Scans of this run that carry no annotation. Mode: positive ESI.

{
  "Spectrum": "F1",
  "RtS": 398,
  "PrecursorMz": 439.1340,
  "peak_list": [[133.981, 6], [149.023, 55], [149.037, 8], [150.030, 6], [157.042, 6], [157.051, 12], [189.052, 22], [189.063, 7], [207.065, 100], [208.072, 19], [215.100, 8], [247.102, 6], [265.107, 87], [265.129, 26], [266.104, 13], [266.116, 11], [267.141, 5], [277.067, 20], [277.079, 5], [278.080, 7], [279.163, 6], [295.184, 6], [297.224, 8], [301.146, 6], [304.189, 5], [325.175, 5], [329.128, 5], [340.120, 7], [342.251, 6], [364.285, 5], [381.155, 5], [395.176, 11], [403.184, 5], [419.075, 7], [421.218, 5], [422.274, 6]]
}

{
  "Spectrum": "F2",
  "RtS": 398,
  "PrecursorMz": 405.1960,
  "peak_list": [[119.086, 20], [121.034, 21], [131.098, 25], [165.131, 22], [175.095, 21], [207.104, 26], [209.139, 21], [220.111, 27], [221.114, 24], [222.004, 21], [225.037, 22], [234.155, 20], [235.100, 22], [237.115, 18], [239.078, 51], [245.121, 38], [251.129, 25], [256.210, 40], [261.152, 46], [265.115, 45], [278.146, 19], [283.129, 17], [302.048, 30], [302.129, 17], [305.132, 19], [317.208, 33], [317.226, 46], [323.129, 25], [323.178, 29], [345.165, 28], [347.186, 46], [348.182, 19], [387.230, 44], [387.311, 21], [388.224, 32], [405.191, 100]]
}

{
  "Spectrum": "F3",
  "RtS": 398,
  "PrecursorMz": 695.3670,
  "peak_list": [[101.027, 34], [112.113, 21], [149.030, 41], [207.061, 45], [265.128, 28], [288.060, 22], [315.141, 25], [328.080, 28], [351.726, 26], [376.166, 21], [389.239, 33], [416.181, 26], [418.184, 32], [456.331, 49], [473.186, 40], [475.252, 21], [481.284, 84], [481.307, 30], [494.375, 28], [516.163, 26], [533.144, 46], [545.134, 100], [556.717, 29], [561.339, 26], [577.288, 21], [601.152, 24], [606.784, 39], [610.638, 29], [633.297, 38], [644.051, 21], [660.344, 25], [666.173, 28], [666.198, 73], [677.390, 22], [684.778, 27]]
}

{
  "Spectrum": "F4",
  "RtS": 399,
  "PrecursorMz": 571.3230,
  "peak_list": [[126.096, 44], [129.096, 27], [138.059, 39], [165.120, 43], [185.133, 27], [207.069, 42], [213.115, 29], [215.100, 41], [219.082, 48], [241.088, 27], [246.943, 28], [270.282, 31], [293.185, 28], [311.697, 31], [319.107, 40], [338.668, 38], [349.160, 41], [355.215, 59], [358.100, 49], [358.112, 100], [367.112, 27], [367.140, 32], [372.222, 28], [387.022, 41], [394.075, 31], [398.126, 43], [438.339, 53], [491.154, 34], [495.165, 29], [508.260, 40], [527.254, 89], [546.267, 84], [554.312, 54], [554.405, 39], [562.911, 36], [563.252, 39]]
}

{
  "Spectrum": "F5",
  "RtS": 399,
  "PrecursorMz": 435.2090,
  "peak_list": [[89.060, 36], [109.065, 53], [121.086, 25], [123.087, 46], [133.105, 25], [136.057, 23], [149.023, 64], [149.137, 31], [150.073, 34], [152.048, 30], [165.126, 29], [200.084, 32], [218.118, 21], [236.135, 40], [239.174, 36], [251.135, 57], [255.104, 25], [273.183, 30], [279.121, 46], [281.036, 26], [283.154, 39], [289.130, 27], [314.279, 23], [331.159, 25], [336.149, 27], [347.190, 27], [347.227, 65], [354.210, 58], [373.246, 100], [377.203, 23], [377.229, 38], [387.168, 26], [389.247, 29], [391.257, 40], [392.226, 26], [418.222, 25]]
}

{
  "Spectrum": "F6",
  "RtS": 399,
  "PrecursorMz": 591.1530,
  "peak_list": [[89.061, 12], [150.037, 15], [153.098, 11], [166.124, 15], [179.032, 16], [190.051, 14], [207.066, 51], [226.168, 16], [229.048, 100], [229.068, 14], [230.054, 12], [235.076, 12], [237.090, 13], [261.988, 12], [265.112, 20], [269.096, 17], [269.109, 10], [281.140, 22], [320.232, 13], [329.728, 12], [341.069, 15], [360.201, 11], [385.097, 24], [392.205, 11], [427.193, 10], [433.081, 15], [441.757, 13], [459.767, 10], [476.243, 14], [531.748, 20], [532.198, 14], [533.408, 13], [551.350, 15], [570.337, 15], [573.307, 15], [574.300, 27]]
}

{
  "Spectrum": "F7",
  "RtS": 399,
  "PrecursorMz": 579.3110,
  "peak_list": [[65.038, 14], [127.055, 19], [166.096, 14], [181.138, 20], [205.106, 17], [207.061, 28], [207.070, 23], [224.145, 17], [224.171, 14], [245.146, 23], [265.104, 23], [273.198, 19], [275.202, 14], [278.104, 15], [292.212, 30], [297.044, 18], [301.091, 14], [303.179, 19], [343.155, 15], [358.164, 34], [367.131, 18], [378.281, 15], [389.175, 15], [417.302, 43], [429.243, 24], [434.168, 33], [435.180, 15], [461.162, 20], [479.218, 17], [506.409, 30], [521.103, 25], [535.341, 14], [561.360, 20], [562.090, 15], [562.263, 26], [579.313, 100]]
}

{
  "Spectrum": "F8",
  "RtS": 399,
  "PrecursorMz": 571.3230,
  "peak_list": [[127.021, 13], [194.051, 26], [211.107, 16], [215.099, 18], [221.156, 14], [226.191, 15], [230.050, 18], [259.085, 13], [262.140, 14], [281.150, 50], [291.160, 21], [303.172, 21], [305.148, 14], [311.190, 23], [318.113, 13], [321.117, 49], [322.257, 16], [323.226, 17], [336.184, 15], [353.181, 16], [358.088, 100], [393.084, 59], [410.155, 28], [421.225, 23], [423.149, 13], [431.200, 13], [440.159, 15], [460.146, 16], [472.212, 40], [473.767, 14], [478.673, 19], [489.199, 13], [509.105, 15], [526.318, 15], [548.789, 14], [553.335, 32]]
}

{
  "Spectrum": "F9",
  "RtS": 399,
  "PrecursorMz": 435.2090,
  "peak_list": [[83.083, 26], [88.044, 27], [105.076, 31], [121.068, 34], [121.107, 44], [137.010, 28], [145.100, 33], [179.073, 25], [180.072, 34], [191.072, 27], [208.065, 80], [215.194, 32], [233.128, 35], [237.125, 25], [251.175, 32], [263.125, 26], [265.184, 45], [270.173, 31], [304.137, 43], [307.155, 35], [308.132, 25], [310.711, 28], [335.033, 31], [337.166, 32], [375.171, 46], [377.192, 33], [377.205, 30], [389.292, 38], [391.209, 26], [391.245, 100], [395.168, 40], [417.228, 40], [417.270, 28], [418.175, 32], [427.355, 38], [435.205, 61]]
}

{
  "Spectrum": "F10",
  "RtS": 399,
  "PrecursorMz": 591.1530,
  "peak_list": [[115.071, 9], [149.030, 13], [157.048, 10], [179.031, 12], [207.065, 40], [209.085, 10], [229.046, 100], [229.055, 45], [230.049, 18], [265.103, 16], [265.115, 17], [269.098, 21], [287.157, 12], [293.093, 10], [297.176, 10], [305.176, 10], [311.161, 14], [325.162, 9], [349.238, 11], [374.194, 10], [385.079, 12], [399.109, 30], [400.164, 9], [422.248, 10], [425.141, 20], [435.135, 17], [442.972, 12], [461.237, 11], [518.742, 12], [532.109, 10], [546.258, 13], [564.220, 10], [572.332, 10], [573.231, 9], [582.319, 11]]
}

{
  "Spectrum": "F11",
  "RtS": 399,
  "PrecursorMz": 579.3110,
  "peak_list": [[150.031, 6], [184.071, 9], [207.083, 8], [217.104, 6], [224.126, 6], [235.114, 8], [238.150, 7], [243.024, 6], [264.174, 9], [266.130, 6], [267.167, 6], [281.121, 6], [282.248, 6], [298.094, 6], [299.160, 6], [303.090, 6], [309.143, 6], [309.184, 6], [314.120, 6], [327.233, 6], [338.122, 7], [339.110, 7], [364.062, 6], [379.188, 6], [394.191, 6], [404.186, 8], [404.692, 9], [416.194, 9], [470.264, 9], [482.108, 7], [506.299, 13], [520.369, 9], [526.186, 6], [530.292, 8], [535.235, 7], [579.311, 100]]
}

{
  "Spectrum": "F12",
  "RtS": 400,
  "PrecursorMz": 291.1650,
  "peak_list": [[77.038, 41], [79.051, 32], [79.058, 99], [81.070, 60], [91.047, 20], [91.058, 77], [93.072, 62], [95.088, 34], [105.063, 19], [105.071, 86], [107.046, 30], [107.089, 57], [109.064, 65], [117.071, 52], [119.087, 63], [121.076, 35], [121.101, 50], [123.080, 36], [129.073, 28], [131.093, 23], [135.074, 33], [135.082, 100], [135.100, 24], [142.074, 23], [143.092, 18], [145.099, 36], [147.079, 41], [147.120, 36], [149.099, 33], [155.090, 30], [161.094, 20], [171.116, 26], [203.159, 19], [263.170, 20], [271.187, 54], [273.210, 19]]
}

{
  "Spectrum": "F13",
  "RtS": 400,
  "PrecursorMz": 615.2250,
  "peak_list": [[100.078, 8], [127.043, 10], [149.026, 9], [169.080, 8], [183.135, 10], [187.077, 11], [189.057, 8], [193.035, 8], [208.068, 9], [237.117, 30], [263.162, 10], [265.106, 13], [275.193, 10], [303.178, 8], [305.131, 9], [309.146, 8], [327.260, 10], [335.217, 14], [337.200, 8], [364.150, 8], [375.151, 8], [391.170, 100], [399.196, 17], [400.053, 8], [402.060, 8], [439.148, 10], [448.132, 9], [465.229, 14], [469.203, 8], [496.184, 11], [498.185, 8], [506.696, 11], [523.210, 10], [525.402, 9], [534.209, 9], [571.213, 9]]
}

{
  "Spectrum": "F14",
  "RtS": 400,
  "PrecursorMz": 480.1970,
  "peak_list": [[79.059, 8], [103.057, 7], [115.072, 7], [116.039, 16], [149.026, 21], [157.060, 8], [170.117, 31], [170.127, 14], [171.125, 8], [192.045, 6], [195.112, 11], [198.116, 9], [206.074, 10], [207.062, 26], [207.072, 30], [211.105, 10], [221.136, 6], [228.160, 10], [235.113, 7], [247.112, 6], [256.154, 32], [265.106, 100], [278.123, 6], [282.240, 6], [283.144, 8], [310.184, 8], [367.274, 7], [393.065, 11], [397.232, 9], [398.247, 8], [399.137, 6], [408.206, 11], [421.268, 7], [435.346, 9], [463.307, 10], [480.197, 10]]
}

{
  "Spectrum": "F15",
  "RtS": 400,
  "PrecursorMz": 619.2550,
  "peak_list": [[95.059, 55], [191.128, 36], [213.115, 32], [222.117, 27], [235.134, 52], [247.091, 30], [263.989, 27], [281.171, 33], [298.209, 27], [303.172, 100], [353.180, 58], [364.221, 34], [394.742, 29], [395.097, 39], [395.178, 41], [405.146, 28], [406.708, 27], [411.748, 26], [461.142, 30], [472.282, 30], [483.201, 32], [540.153, 33], [551.217, 37], [557.204, 45], [557.306, 37], [559.903, 33], [574.236, 29], [578.885, 27], [583.261, 66], [589.763, 30], [601.238, 39], [610.322, 27], [614.302, 26]]
}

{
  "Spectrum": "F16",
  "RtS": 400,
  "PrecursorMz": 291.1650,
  "peak_list": [[79.055, 36], [81.072, 25], [91.054, 66], [93.070, 18], [95.084, 13], [105.071, 100], [107.088, 20], [117.070, 39], [119.087, 65], [120.059, 12], [121.067, 33], [121.111, 13], [122.092, 18], [123.077, 15], [123.087, 52], [123.122, 16], [129.069, 14], [129.076, 11], [131.084, 29], [131.090, 13], [133.065, 22], [133.102, 40], [135.082, 28], [135.097, 11], [141.034, 17], [143.092, 23], [147.081, 17], [149.092, 19], [149.099, 17], [161.098, 19], [161.133, 21], [175.117, 19], [233.170, 20], [236.078, 13], [245.186, 17], [291.166, 16]]
}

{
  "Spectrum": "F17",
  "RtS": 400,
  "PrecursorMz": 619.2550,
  "peak_list": [[98.062, 35], [122.038, 39], [129.056, 32], [140.076, 65], [193.042, 47], [207.066, 81], [222.141, 32], [227.032, 60], [244.180, 31], [266.213, 36], [291.093, 33], [339.176, 36], [345.165, 69], [365.185, 40], [381.154, 40], [410.320, 35], [424.231, 57], [432.278, 53], [450.203, 61], [458.654, 38], [461.217, 61], [487.208, 36], [488.195, 36], [492.103, 36], [499.269, 100], [500.849, 39], [509.209, 40], [526.061, 35], [531.218, 35], [565.786, 35], [566.301, 35], [583.243, 32], [598.276, 33]]
}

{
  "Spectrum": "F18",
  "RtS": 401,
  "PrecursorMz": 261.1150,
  "peak_list": [[91.062, 80], [95.093, 98], [107.088, 39], [114.096, 46], [117.066, 57], [118.071, 40], [119.088, 75], [121.087, 38], [133.104, 49], [134.095, 40], [137.028, 43], [139.083, 52], [143.086, 46], [144.067, 40], [153.065, 60], [155.064, 88], [160.044, 38], [163.127, 62], [170.105, 71], [174.089, 60], [174.985, 42], [176.108, 42], [191.108, 38], [199.114, 40], [201.110, 43], [201.128, 62], [206.186, 43], [216.139, 89], [218.090, 49], [221.117, 74], [229.066, 66], [232.112, 55], [233.217, 69], [243.178, 54], [244.132, 63], [247.135, 100]]
}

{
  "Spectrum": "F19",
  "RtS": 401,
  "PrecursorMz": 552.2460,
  "peak_list": [[97.068, 25], [123.084, 15], [133.089, 14], [155.064, 30], [155.072, 100], [156.078, 23], [173.082, 39], [194.129, 16], [225.082, 19], [241.116, 24], [243.179, 16], [259.124, 21], [277.126, 25], [277.137, 25], [289.110, 26], [290.183, 38], [297.099, 22], [312.072, 23], [325.158, 14], [351.185, 28], [366.105, 15], [370.224, 24], [370.293, 25], [372.206, 16], [395.760, 14], [448.207, 17], [470.316, 15], [471.299, 14], [483.315, 16], [499.219, 15], [509.245, 15], [512.133, 17], [517.298, 24], [518.301, 16], [535.247, 19], [535.379, 14]]
}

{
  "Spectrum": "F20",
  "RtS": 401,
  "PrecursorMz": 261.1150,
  "peak_list": [[95.088, 29], [96.092, 26], [96.939, 31], [105.035, 26], [105.071, 45], [124.122, 43], [129.071, 39], [132.912, 28], [139.014, 25], [142.084, 32], [145.070, 25], [146.098, 44], [147.053, 60], [149.061, 35], [159.024, 48], [159.100, 25], [161.082, 34], [163.100, 25], [163.127, 28], [165.085, 26], [170.106, 88], [172.982, 30], [175.031, 25], [175.152, 25], [179.164, 36], [179.176, 28], [187.147, 26], [202.132, 41], [216.139, 33], [217.178, 52], [231.082, 31], [232.113, 79], [246.126, 100], [247.096, 28], [247.136, 42], [261.113, 43]]
}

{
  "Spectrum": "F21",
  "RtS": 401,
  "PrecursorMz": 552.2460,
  "peak_list": [[95.089, 24], [109.059, 24], [114.092, 20], [137.105, 32], [155.066, 29], [155.073, 61], [156.086, 19], [167.033, 18], [173.085, 57], [178.976, 20], [191.094, 49], [207.171, 20], [240.083, 19], [248.046, 32], [258.120, 36], [259.122, 47], [260.162, 20], [265.115, 100], [293.224, 41], [305.087, 19], [331.248, 18], [333.216, 32], [338.963, 20], [345.152, 37], [352.104, 19], [371.116, 23], [406.153, 18], [413.141, 49], [435.172, 32], [471.051, 23], [479.801, 23], [483.278, 19], [508.199, 23], [524.274, 20], [537.147, 18], [552.250, 36]]
}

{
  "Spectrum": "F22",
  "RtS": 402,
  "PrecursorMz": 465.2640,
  "peak_list": [[123.124, 9], [131.072, 7], [138.022, 10], [151.054, 10], [152.039, 16], [157.055, 10], [157.104, 9], [169.062, 26], [254.169, 7], [260.173, 12], [284.146, 9], [289.148, 10], [294.250, 10], [318.238, 100], [318.388, 7], [319.207, 13], [319.231, 46], [321.089, 9], [325.092, 9], [327.064, 9], [337.167, 11], [337.232, 36], [341.148, 19], [365.197, 8], [366.193, 14], [373.141, 7], [395.102, 7], [424.098, 8], [426.150, 9], [430.147, 28], [437.409, 7], [448.270, 57], [448.286, 21], [448.851, 7], [449.263, 26], [457.368, 13]]
}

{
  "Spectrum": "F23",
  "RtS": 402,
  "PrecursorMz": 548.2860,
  "peak_list": [[139.027, 31], [149.026, 35], [149.035, 100], [171.114, 34], [183.108, 91], [196.168, 33], [197.083, 26], [207.060, 37], [207.068, 96], [208.069, 35], [221.166, 25], [224.169, 60], [242.169, 66], [265.106, 73], [268.133, 27], [273.203, 29], [277.091, 31], [282.010, 25], [318.085, 35], [324.264, 27], [328.987, 34], [339.214, 37], [350.245, 25], [369.707, 37], [376.141, 71], [408.206, 31], [414.131, 25], [435.529, 34], [440.245, 37], [461.318, 34], [474.218, 34], [489.280, 49], [491.241, 35], [505.827, 48], [536.256, 35], [541.920, 50]]
}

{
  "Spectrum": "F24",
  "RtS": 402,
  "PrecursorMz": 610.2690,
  "peak_list": [[71.055, 6], [99.043, 32], [100.046, 7], [109.064, 11], [135.084, 7], [138.128, 7], [147.119, 23], [163.117, 9], [165.130, 100], [189.126, 15], [207.057, 8], [207.133, 40], [207.145, 91], [208.144, 26], [221.189, 7], [223.139, 9], [224.140, 8], [225.154, 7], [230.183, 8], [314.183, 8], [315.091, 7], [323.133, 6], [337.175, 7], [347.761, 16], [348.125, 9], [365.042, 8], [365.107, 11], [369.195, 12], [374.197, 6], [375.243, 7], [417.173, 7], [493.228, 7], [493.777, 7], [565.184, 7], [601.316, 15]]
}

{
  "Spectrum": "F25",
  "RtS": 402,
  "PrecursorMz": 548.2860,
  "peak_list": [[81.072, 24], [139.036, 23], [149.022, 27], [153.051, 40], [160.087, 38], [187.129, 37], [192.108, 20], [207.067, 80], [208.073, 37], [224.123, 44], [242.179, 47], [263.130, 20], [265.102, 41], [266.120, 40], [279.181, 24], [307.165, 25], [318.104, 49], [324.262, 33], [325.267, 19], [334.220, 19], [355.075, 21], [376.152, 45], [390.203, 22], [401.211, 23], [411.133, 31], [419.291, 21], [431.236, 20], [459.237, 34], [467.165, 20], [469.236, 20], [486.232, 22], [489.273, 78], [505.281, 46], [508.282, 23], [513.218, 20], [548.285, 100]]
}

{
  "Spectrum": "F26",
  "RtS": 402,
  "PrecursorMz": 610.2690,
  "peak_list": [[99.047, 59], [107.093, 12], [109.107, 7], [115.039, 5], [121.108, 8], [123.081, 6], [147.114, 23], [148.120, 9], [161.136, 8], [163.123, 8], [163.148, 7], [165.127, 59], [165.133, 28], [177.097, 6], [187.092, 6], [207.061, 7], [207.143, 100], [208.140, 9], [214.121, 7], [229.046, 5], [239.192, 7], [297.248, 6], [333.099, 6], [338.188, 7], [351.179, 8], [362.227, 5], [365.167, 7], [397.808, 9], [453.122, 7], [509.370, 10], [528.303, 6], [567.062, 10], [570.129, 6], [582.267, 6], [583.344, 7], [610.267, 6]]
}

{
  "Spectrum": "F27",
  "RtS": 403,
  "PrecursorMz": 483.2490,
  "peak_list": [[105.036, 1], [135.089, 3], [143.053, 2], [149.029, 2], [150.027, 3], [153.037, 3], [157.088, 2], [169.084, 2], [175.158, 2], [189.072, 2], [209.049, 2], [249.135, 2], [252.075, 2], [265.108, 3], [275.044, 2], [277.176, 2], [311.195, 2], [319.016, 4], [319.032, 1], [319.047, 2], [319.206, 2], [321.213, 4], [338.091, 2], [352.231, 2], [357.188, 1], [395.404, 2], [401.107, 2], [404.288, 2], [419.277, 100], [420.259, 3], [420.283, 29], [440.232, 2], [441.382, 2], [448.274, 2], [456.286, 3], [469.262, 2]]
}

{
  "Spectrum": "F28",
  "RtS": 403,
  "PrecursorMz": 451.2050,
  "peak_list": [[111.049, 27], [112.115, 27], [152.079, 40], [182.160, 32], [188.112, 32], [192.150, 23], [195.107, 35], [209.123, 32], [210.183, 29], [214.114, 38], [219.100, 66], [219.112, 36], [221.153, 23], [232.100, 27], [243.228, 22], [267.082, 23], [282.246, 29], [282.795, 23], [307.194, 27], [321.104, 22], [337.205, 27], [345.200, 24], [349.152, 47], [363.207, 23], [370.139, 44], [389.286, 25], [391.272, 25], [393.312, 23], [394.103, 22], [395.171, 25], [395.714, 26], [406.125, 25], [407.240, 23], [408.237, 24], [410.214, 31], [451.200, 100]]
}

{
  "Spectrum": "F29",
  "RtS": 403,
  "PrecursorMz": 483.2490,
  "peak_list": [[110.078, 2], [166.086, 2], [189.093, 2], [199.065, 2], [207.065, 5], [209.052, 7], [221.121, 2], [229.046, 6], [257.026, 9], [273.098, 4], [282.035, 2], [287.156, 2], [289.129, 2], [293.123, 3], [297.013, 2], [319.016, 10], [321.213, 3], [322.199, 4], [367.220, 2], [376.140, 3], [384.115, 3], [401.257, 3], [402.089, 3], [402.194, 3], [405.254, 2], [408.152, 6], [414.219, 3], [419.278, 100], [420.175, 2], [420.281, 15], [437.250, 2], [438.242, 4], [448.350, 4], [452.273, 2], [465.231, 4], [468.269, 9]]
}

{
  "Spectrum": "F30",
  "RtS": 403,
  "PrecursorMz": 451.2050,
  "peak_list": [[89.065, 36], [112.116, 51], [141.048, 30], [157.054, 52], [169.125, 43], [190.132, 29], [199.140, 38], [207.095, 33], [229.051, 43], [240.186, 40], [243.092, 33], [266.179, 40], [267.179, 29], [275.054, 31], [277.092, 45], [278.094, 33], [288.098, 45], [288.142, 34], [305.170, 37], [314.198, 49], [318.146, 27], [320.045, 34], [320.167, 64], [333.210, 33], [363.238, 28], [365.158, 29], [368.981, 37], [370.211, 100], [382.954, 45], [390.282, 51], [391.726, 35], [393.223, 46], [397.216, 36], [405.232, 52], [433.165, 30], [433.200, 50]]
}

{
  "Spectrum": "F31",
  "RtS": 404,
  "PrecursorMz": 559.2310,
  "peak_list": [[123.083, 15], [139.081, 18], [195.067, 19], [215.148, 25], [225.159, 16], [236.174, 21], [241.126, 16], [247.056, 66], [247.067, 61], [256.160, 15], [266.121, 15], [269.045, 17], [277.040, 16], [277.133, 20], [277.145, 20], [287.172, 25], [296.242, 16], [307.121, 21], [311.245, 15], [320.151, 18], [327.084, 24], [335.179, 100], [335.192, 55], [336.188, 19], [336.203, 16], [386.173, 29], [416.069, 15], [426.256, 15], [459.269, 24], [475.118, 16], [496.363, 16], [505.289, 36], [524.350, 16], [541.329, 20], [542.351, 19], [551.214, 22]]
}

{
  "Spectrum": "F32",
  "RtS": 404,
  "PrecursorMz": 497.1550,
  "peak_list": [[88.126, 7], [114.089, 12], [133.065, 8], [145.095, 11], [149.024, 100], [166.122, 10], [189.051, 11], [189.060, 12], [207.072, 90], [207.143, 8], [208.066, 8], [227.173, 9], [228.161, 17], [245.192, 10], [251.084, 13], [251.099, 16], [254.209, 13], [265.104, 28], [265.117, 46], [266.113, 8], [284.135, 9], [295.235, 8], [306.202, 14], [325.037, 13], [327.807, 9], [353.186, 10], [378.678, 9], [389.247, 20], [398.239, 10], [414.820, 12], [416.122, 10], [417.176, 8], [421.128, 13], [444.242, 10], [474.073, 9], [479.269, 12]]
}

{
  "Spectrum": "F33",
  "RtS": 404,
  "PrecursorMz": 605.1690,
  "peak_list": [[108.082, 4], [124.035, 3], [149.025, 21], [163.954, 4], [195.143, 4], [207.068, 100], [217.103, 3], [223.158, 3], [265.107, 34], [265.122, 14], [270.088, 4], [277.081, 4], [287.182, 5], [302.234, 3], [335.109, 6], [342.658, 3], [361.127, 3], [376.159, 3], [412.228, 3], [431.175, 4], [467.753, 3], [475.113, 3], [479.278, 4], [494.774, 3], [521.233, 5], [521.817, 3], [524.314, 4], [533.135, 4], [545.247, 5], [552.789, 3], [570.351, 6], [587.165, 7], [587.190, 3], [587.336, 3], [588.256, 4], [597.795, 8]]
}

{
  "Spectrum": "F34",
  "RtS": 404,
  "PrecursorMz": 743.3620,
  "peak_list": [[83.050, 3], [163.041, 3], [166.066, 3], [279.123, 5], [361.134, 3], [374.109, 3], [397.179, 3], [414.224, 3], [415.217, 4], [423.082, 3], [443.794, 3], [487.199, 3], [489.234, 4], [498.074, 3], [509.129, 3], [515.294, 3], [519.323, 3], [520.110, 3], [540.664, 6], [576.475, 3], [606.884, 3], [618.241, 3], [654.297, 4], [659.749, 3], [665.414, 3], [671.904, 8], [677.876, 3], [684.412, 3], [708.212, 3], [708.276, 3], [712.898, 3], [723.078, 3], [727.316, 6], [727.330, 3], [735.381, 3], [743.360, 100]]
}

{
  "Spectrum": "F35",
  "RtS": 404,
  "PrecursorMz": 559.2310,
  "peak_list": [[105.072, 12], [112.126, 15], [129.059, 12], [162.106, 14], [187.113, 9], [213.095, 9], [223.067, 10], [231.194, 13], [239.175, 9], [247.056, 38], [247.074, 18], [265.107, 12], [266.112, 21], [277.136, 13], [295.178, 8], [335.184, 100], [335.197, 22], [336.190, 13], [345.146, 10], [359.183, 14], [390.244, 10], [399.283, 9], [417.268, 10], [423.025, 9], [423.189, 9], [425.208, 11], [428.339, 9], [466.194, 8], [470.346, 8], [484.229, 14], [497.263, 22], [499.290, 11], [506.234, 10], [519.267, 9], [543.253, 9], [553.655, 12]]
}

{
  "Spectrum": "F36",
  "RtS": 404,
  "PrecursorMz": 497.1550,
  "peak_list": [[114.098, 7], [121.028, 8], [121.067, 6], [121.101, 6], [127.079, 7], [149.023, 43], [160.082, 9], [176.070, 7], [189.057, 17], [192.152, 12], [194.121, 7], [199.088, 8], [200.045, 7], [207.067, 100], [221.027, 15], [233.043, 7], [265.103, 34], [265.123, 6], [266.080, 12], [266.112, 7], [269.252, 13], [270.073, 6], [295.143, 6], [312.324, 7], [335.222, 10], [354.247, 12], [372.152, 6], [396.343, 7], [398.145, 7], [400.234, 7], [400.264, 7], [440.209, 10], [441.203, 9], [461.277, 8], [479.314, 9], [497.150, 37]]
}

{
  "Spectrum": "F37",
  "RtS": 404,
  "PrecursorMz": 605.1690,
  "peak_list": [[143.113, 4], [149.023, 31], [157.047, 8], [157.057, 9], [194.114, 8], [207.064, 100], [208.066, 11], [208.077, 6], [218.137, 12], [221.148, 4], [252.138, 3], [265.107, 56], [266.105, 6], [270.015, 4], [295.129, 4], [305.141, 4], [317.107, 5], [355.097, 4], [358.189, 9], [373.258, 6], [377.124, 6], [394.680, 8], [396.161, 4], [399.145, 3], [413.128, 11], [439.265, 4], [451.853, 4], [455.281, 5], [467.360, 4], [472.745, 4], [477.842, 5], [521.295, 4], [552.441, 4], [561.364, 5], [562.213, 5], [587.168, 10]]
}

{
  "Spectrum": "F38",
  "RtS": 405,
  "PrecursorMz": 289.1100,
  "peak_list": [[83.092, 19], [93.075, 31], [105.072, 26], [109.105, 32], [119.088, 20], [121.071, 100], [121.098, 20], [127.056, 31], [129.069, 20], [132.082, 20], [133.074, 29], [143.053, 38], [145.098, 36], [151.061, 24], [154.088, 21], [158.080, 22], [160.068, 33], [161.126, 23], [161.142, 33], [166.084, 41], [167.089, 24], [168.102, 29], [173.119, 51], [185.124, 37], [185.140, 23], [188.078, 39], [194.106, 22], [203.038, 30], [210.189, 42], [213.136, 22], [231.164, 20], [233.131, 20], [235.113, 25], [244.173, 27], [253.111, 21], [257.164, 21]]
}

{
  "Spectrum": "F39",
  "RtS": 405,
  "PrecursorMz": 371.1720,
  "peak_list": [[83.053, 4], [84.057, 3], [111.124, 5], [119.085, 2], [123.053, 5], [144.994, 3], [149.025, 4], [158.108, 5], [158.159, 4], [161.097, 2], [167.103, 2], [174.059, 3], [201.041, 3], [207.137, 3], [210.152, 5], [213.042, 3], [218.088, 3], [218.099, 6], [219.028, 4], [219.106, 3], [225.101, 2], [247.080, 3], [247.986, 3], [249.089, 2], [263.036, 2], [271.113, 2], [271.150, 3], [289.188, 14], [290.200, 2], [290.221, 6], [297.173, 3], [311.180, 5], [313.149, 3], [331.153, 11], [331.236, 100], [333.226, 3]]
}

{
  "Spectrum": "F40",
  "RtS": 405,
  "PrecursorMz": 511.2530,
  "peak_list": [[85.053, 2], [101.025, 2], [121.108, 6], [149.026, 21], [150.029, 2], [161.055, 3], [184.070, 3], [189.057, 5], [189.067, 2], [199.051, 2], [207.068, 18], [207.081, 3], [237.157, 2], [247.057, 5], [261.147, 2], [265.108, 100], [266.112, 20], [271.159, 5], [287.087, 4], [307.151, 2], [316.203, 3], [361.205, 2], [363.140, 2], [412.675, 3], [430.151, 2], [449.336, 2], [454.118, 3], [482.762, 4], [493.211, 2], [502.268, 4]]
}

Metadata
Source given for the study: cover crops
Preparation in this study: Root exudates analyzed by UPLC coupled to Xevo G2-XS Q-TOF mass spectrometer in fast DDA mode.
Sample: material: root exudate
Project: CoverCrop RootExudates LCMS/MS DDA
Keywords: cover crops
MassIVE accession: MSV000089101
